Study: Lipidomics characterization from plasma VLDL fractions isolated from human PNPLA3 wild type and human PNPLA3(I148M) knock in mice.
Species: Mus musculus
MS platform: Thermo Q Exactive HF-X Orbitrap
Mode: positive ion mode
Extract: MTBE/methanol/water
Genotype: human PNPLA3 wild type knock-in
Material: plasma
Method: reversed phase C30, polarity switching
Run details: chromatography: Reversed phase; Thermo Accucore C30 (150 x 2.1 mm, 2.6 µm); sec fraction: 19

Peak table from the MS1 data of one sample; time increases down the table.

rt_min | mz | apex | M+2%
24.30 | 798.720 | 3.0e5 | -
24.30 | 762.759 | 2.3e5 | -
24.32 | 215.125 | 6.5e5 | -
24.32 | 913.940 | 5.9e5 | -
24.32 | 694.690 | 4.9e5 | -
24.32 | 210.160 | 3.3e5 | -
24.32 | 842.888 | 3.2e5 | -
24.32 | 620.599 | 3.1e5 | -
24.32 | 265.239 | 3.1e5 | -
24.32 | 276.119 | 2.7e5 | -
24.32 | 1238.245 | 2.5e5 | -
24.33 | 941.971 | 5.7e5 | -
24.33 | 229.199 | 3.9e5 | -
24.33 | 224.845 | 3.5e5 | -
24.33 | 1152.171 | 3.4e5 | -
24.33 | 925.976 | 3.3e5 | -
24.33 | 1035.077 | 2.7e5 | -
24.33 | 406.293 | 2.7e5 | -
24.34 | 1068.078 | 5.6e5 | -
24.34 | 393.333 | 4.0e5 | -
24.34 | 661.662 | 4.0e5 | -
24.34 | 948.926 | 3.1e5 | -
24.34 | 246.101 | 2.8e5 | -
24.34 | 952.999 | 2.7e5 | -
24.36 | 1040.047 | 6.8e5 | -
24.36 | 751.633 | 4.6e5 | -
24.36 | 982.037 | 3.6e5 | -
24.36 | 365.136 | 3.2e5 | -
24.36 | 409.198 | 2.7e5 | -
24.36 | 594.572 | 2.7e5 | -
24.36 | 266.147 | 2.5e5 | -
24.37 | 517.256 | 7.7e5 | -
24.37 | 246.128 | 5.4e5 | -
24.37 | 344.176 | 4.9e5 | -
24.37 | 722.721 | 4.1e5 | -
24.37 | 771.672 | 3.9e5 | -
24.37 | 1113.108 | 3.7e5 | -
24.37 | 617.634 | 3.7e5 | -
24.37 | 717.725 | 3.3e5 | -
24.37 | 265.166 | 3.2e5 | -
24.37 | 1037.093 | 3.1e5 | -
24.37 | 388.254 | 3.0e5 | -
24.37 | 244.140 | 3.0e5 | -
24.37 | 999.979 | 2.9e5 | -
24.37 | 221.176 | 2.7e5 | -
24.37 | 678.666 | 2.6e5 | -
24.37 | 686.654 | 2.5e5 | -
24.39 | 778.784 | 2.8e5 | -
24.39 | 212.149 | 2.7e5 | -
24.40 | 235.130 | 2.6e5 | -
24.42 | 723.516 | 3.6e5 | -
24.42 | 971.003 | 3.3e5 | -
24.42 | 313.996 | 2.8e5 | -
24.42 | 727.672 | 2.4e5 | -
24.43 | 374.303 | 6.8e5 | -
24.43 | 327.008 | 3.8e5 | -
24.43 | 280.097 | 2.8e5 | -
24.43 | 425.366 | 2.8e5 | -
24.43 | 280.176 | 2.5e5 | -
24.45 | 276.107 | 5.9e5 | -
24.45 | 213.087 | 3.3e5 | -
24.45 | 444.323 | 2.8e5 | -
24.46 | 755.677 | 3.2e5 | -
24.46 | 650.634 | 2.8e5 | -
24.47 | 1071.061 | 1.1e6 | -
24.47 | 1183.186 | 5.2e5 | -
24.47 | 685.696 | 3.9e5 | -
24.47 | 681.594 | 3.2e5 | -
24.47 | 268.176 | 2.8e5 | -
24.49 | 285.131 | 1.1e6 | -
24.49 | 1009.061 | 4.4e5 | -
24.50 | 392.313 | 6.9e5 | -
24.50 | 748.525 | 4.7e5 | -
24.50 | 207.085 | 4.5e5 | -
24.50 | 740.702 | 4.4e5 | -
24.50 | 834.846 | 4.3e5 | -
24.50 | 272.155 | 4.1e5 | -
24.50 | 339.051 | 3.6e5 | -
24.50 | 239.080 | 3.2e5 | -
24.50 | 1007.046 | 3.1e5 | -
24.50 | 1141.141 | 2.9e5 | -
24.50 | 311.144 | 2.8e5 | -
24.52 | 722.589 | 8.6e5 | -
24.52 | 986.889 | 6.9e5 | -
24.52 | 269.065 | 4.9e5 | -
24.52 | 260.135 | 3.1e5 | -
24.52 | 279.181 | 3.0e5 | -
24.52 | 308.243 | 2.2e5 | -
24.53 | 1125.145 | 4.0e5 | -
24.53 | 886.914 | 3.5e5 | -
24.53 | 1035.079 | 3.3e5 | -
24.53 | 329.005 | 3.0e5 | -
24.53 | 979.014 | 3.0e5 | -
24.53 | 1051.074 | 2.9e5 | -
24.53 | 689.643 | 2.7e5 | -
24.53 | 211.180 | 2.3e5 | -
24.55 | 203.139 | 3.5e5 | -
24.55 | 259.140 | 3.0e5 | -
24.55 | 339.178 | 2.5e5 | -
24.56 | 359.167 | 4.8e5 | -
24.56 | 1180.202 | 3.4e5 | -
24.56 | 226.130 | 3.4e5 | -
24.56 | 622.603 | 2.7e5 | -
24.56 | 1066.130 | 2.7e5 | -
24.56 | 874.786 | 2.5e5 | -
24.56 | 272.970 | 2.4e5 | -
24.58 | 213.098 | 4.3e5 | -
24.58 | 659.603 | 4.1e5 | -
24.58 | 224.845 | 3.6e5 | -
24.58 | 269.197 | 3.4e5 | -
24.58 | 257.161 | 2.8e5 | -
24.59 | 965.039 | 1.1e6 | -
24.59 | 761.671 | 6.5e5 | -
24.59 | 339.139 | 6.5e5 | -
24.59 | 998.031 | 4.4e5 | -
24.59 | 681.484 | 3.8e5 | -
24.59 | 337.160 | 2.7e5 | -
24.59 | 925.977 | 2.5e5 | -
24.59 | 311.182 | 2.3e5 | -
24.60 | 1021.103 | 8.9e5 | -
24.60 | 542.426 | 3.0e5 | -
24.60 | 1140.136 | 2.9e5 | -
24.60 | 202.138 | 2.9e5 | -
24.60 | 571.462 | 2.8e5 | -
24.60 | 255.218 | 2.6e5 | -
24.60 | 217.120 | 2.4e5 | -
24.60 | 222.135 | 2.2e5 | -
24.62 | 739.601 | 3.6e5 | -
24.63 | 726.611 | 5.4e5 | -
24.63 | 307.249 | 3.2e5 | -
24.63 | 494.477 | 3.1e5 | -
24.63 | 313.162 | 2.6e5 | -
24.63 | 258.156 | 2.5e5 | -
24.65 | 766.718 | 5.6e5 | -
24.65 | 1026.063 | 3.7e5 | -
24.65 | 364.342 | 3.4e5 | -
24.65 | 1156.156 | 3.0e5 | -
24.65 | 842.888 | 2.5e5 | -
24.66 | 680.579 | 6.4e5 | -
24.66 | 477.478 | 3.8e5 | -
24.66 | 1238.247 | 2.9e5 | -
24.66 | 329.005 | 2.8e5 | -
24.66 | 280.097 | 2.7e5 | -
24.66 | 246.101 | 2.6e5 | -
24.66 | 995.074 | 2.5e5 | -
24.66 | 567.493 | 2.3e5 | -
24.68 | 966.043 | 8.7e5 | -
24.68 | 594.572 | 2.7e5 | -
24.68 | 248.124 | 2.4e5 | -
24.68 | 219.145 | 2.4e5 | -
24.69 | 730.660 | 4.3e5 | -
24.69 | 444.324 | 3.3e5 | -
24.69 | 664.645 | 3.0e5 | -
24.69 | 686.655 | 2.9e5 | -
24.69 | 343.224 | 2.3e5 | -
24.71 | 344.228 | 4.1e5 | -
24.71 | 971.005 | 3.0e5 | -
24.71 | 425.366 | 3.0e5 | -
24.71 | 252.909 | 2.7e5 | -
24.72 | 376.318 | 7.6e5 | -
24.72 | 452.395 | 7.5e5 | -
24.72 | 770.690 | 6.4e5 | -
24.72 | 592.568 | 4.0e5 | -
24.72 | 999.035 | 3.2e5 | -
24.72 | 388.254 | 2.4e5 | -
24.73 | 201.160 | 4.8e5 | -
24.73 | 633.631 | 4.5e5 | -
24.73 | 705.591 | 4.4e5 | -
24.73 | 1078.166 | 4.0e5 | -
24.73 | 455.377 | 3.9e5 | -
24.73 | 954.006 | 3.8e5 | -
24.73 | 256.175 | 3.3e5 | -
24.73 | 1106.197 | 3.1e5 | -
24.73 | 727.671 | 3.1e5 | -
24.73 | 267.156 | 2.9e5 | -
24.73 | 731.721 | 2.7e5 | -
24.73 | 202.144 | 2.6e5 | -
24.73 | 956.956 | 2.6e5 | -
24.73 | 259.140 | 2.6e5 | -
24.75 | 989.862 | 4.8e5 | -
24.75 | 681.484 | 3.1e5 | -
24.75 | 980.019 | 3.0e5 | -
24.75 | 235.130 | 3.0e5 | -
24.75 | 845.850 | 2.9e5 | -
24.76 | 214.217 | 3.5e5 | -
24.76 | 778.784 | 2.5e5 | -
24.78 | 443.183 | 5.2e5 | -
24.78 | 1036.081 | 2.9e5 | -
24.79 | 1112.105 | 4.7e5 | -
24.79 | 914.942 | 3.7e5 | -
24.79 | 210.160 | 3.5e5 | -
24.79 | 969.888 | 3.5e5 | -
24.79 | 290.234 | 3.4e5 | -
24.79 | 965.914 | 2.4e5 | -
24.81 | 981.030 | 4.2e5 | -
24.81 | 722.721 | 3.5e5 | -
24.81 | 257.161 | 3.1e5 | -
24.81 | 1156.153 | 3.0e5 | -
24.81 | 1051.073 | 2.8e5 | -
24.81 | 221.101 | 2.7e5 | -
